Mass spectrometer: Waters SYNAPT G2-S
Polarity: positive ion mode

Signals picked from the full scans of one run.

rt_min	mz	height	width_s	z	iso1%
3.99	413.2646	1.7e3	224	-	-
3.99	436.2348	1.0e3	33	-	-
4.05	420.0395	3.5e3	47	2	42
4.05	434.4670	3.4e3	21	-	-
4.05	547.1801	1.6e3	21	-	-
4.05	430.2185	1.6e3	21	-	-
4.05	638.3080	1.5e3	29	-	-
4.05	511.2098	1.5e3	24	-	-
4.05	147.0771	1.2e3	144	-	-
4.05	411.2241	9.7e2	43	-	-
4.05	515.2595	8.1e2	26	-	-
4.13	830.1240	1.5e4	64	1	33
4.13	382.1781	1.4e4	21	1	24
4.13	420.1339	7.2e3	26	-	-
4.13	338.1882	7.0e3	21	-	-
4.13	461.0814	6.2e3	67	1	24
4.13	578.9527	5.9e3	17	3	88
4.13	520.9338	5.6e3	16	3	80
4.13	184.0968	4.9e3	12	-	-
4.13	434.7154	3.0e3	21	-	-
4.13	137.0594	2.9e3	29	-	-
4.13	489.2311	2.4e3	43	-	-
4.13	539.7191	1.7e3	16	-	-
4.13	842.0929	1.6e3	38	-	-
4.13	519.0838	1.3e3	59	-	-
4.13	569.2561	1.2e3	26	-	-
4.13	477.1274	1.2e3	46	-	-
4.13	230.0959	1.2e3	62	-	-
4.13	523.2436	1.2e3	26	-	-
4.13	286.1761	9.2e2	33	-	-
4.19	302.1957	1.2e4	26	-	-
4.19	116.0711	1.2e4	38	-	-
4.19	839.0715	8.4e3	64	1	48
4.19	423.1530	8.2e3	17	-	-
4.19	445.1345	7.1e3	17	-	-
4.19	251.1364	6.5e3	38	-	-
4.19	297.1435	5.9e3	21	-	-
4.19	273.1179	3.5e3	42	-	-
4.19	490.5785	1.9e3	12	-	-
4.19	824.1158	1.9e3	62	1	43
4.19	842.0789	1.8e3	62	-	-
4.19	520.2643	1.5e3	21	-	-
4.19	683.1605	1.3e3	17	-	-
4.19	382.7277	1.2e3	29	-	-
4.19	414.2245	9.3e2	29	-	-
4.19	211.1441	9.2e2	55	-	-
4.19	524.2458	8.4e2	38	-	-
4.28	217.1048	6.5e3	17	-	-
4.28	401.2493	6.3e3	17	-	-
4.28	302.0796	3.0e3	17	-	-
4.28	450.0157	2.7e3	50	-	-
4.28	423.0826	2.0e3	21	-	-
4.28	616.3063	1.6e3	47	-	-
4.28	846.0935	1.6e3	47	-	-
4.28	291.1625	1.2e3	30	-	-
4.28	608.3034	1.2e3	30	-	-
4.28	607.2296	1.2e3	26	-	-
4.28	149.9070	6.0e2	24	-	-
4.34	207.1126	1.5e4	17	-	-
4.34	159.0918	1.0e4	21	-	-
4.34	429.0910	1.0e4	25	1	21
4.34	143.0728	8.2e3	17	-	-
4.34	320.0904	8.1e3	17	-	-
4.34	134.0274	7.7e3	25	-	-
4.34	406.0486	7.1e3	17	-	-
4.34	284.0805	6.5e3	25	-	-
4.34	142.0653	6.5e3	26	-	-
4.34	132.0808	6.4e3	17	-	-
4.34	245.0582	5.6e3	21	-	-
4.34	130.0653	3.6e3	17	-	-
4.34	335.1339	3.4e3	21	-	-
4.34	236.0774	2.8e3	21	-	-
4.34	166.0865	2.7e3	26	-	-
4.34	205.0967	2.3e3	26	-	-
4.34	217.0642	1.6e3	22	-	-
4.34	824.0996	1.4e3	21	-	-
4.34	235.0599	1.4e3	54	-	-
4.34	445.0653	1.3e3	17	-	-
4.34	391.1990	1.1e3	33	-	-
4.34	155.0817	7.6e2	88	-	-
4.42	330.2014	3.0e3	26	-	-
4.42	841.0764	1.7e3	62	-	-
4.42	647.3133	1.3e3	42	-	-
4.48	739.0607	1.2e4	12	-	-
4.48	455.1215	4.1e3	35	-	-
4.48	239.1493	3.6e3	35	-	-
4.48	282.0899	2.6e3	42	-	-
4.48	477.1034	1.7e3	26	-	-
4.48	391.2082	1.5e3	68	-	-
4.48	496.2570	9.6e2	38	-	-
4.54	341.1173	6.9e3	16	-	-
4.54	639.1998	5.5e3	16	-	-
4.54	457.1105	5.2e3	47	1	27
4.54	510.2329	4.7e3	12	-	-
4.54	479.0924	3.8e3	38	-	-
4.54	451.2292	3.4e3	25	-	-
4.54	463.2572	2.6e3	17	-	-
4.54	309.1546	2.2e3	16	-	-
4.54	213.1233	1.8e3	80	-	-
4.54	234.1446	1.2e3	21	-	-
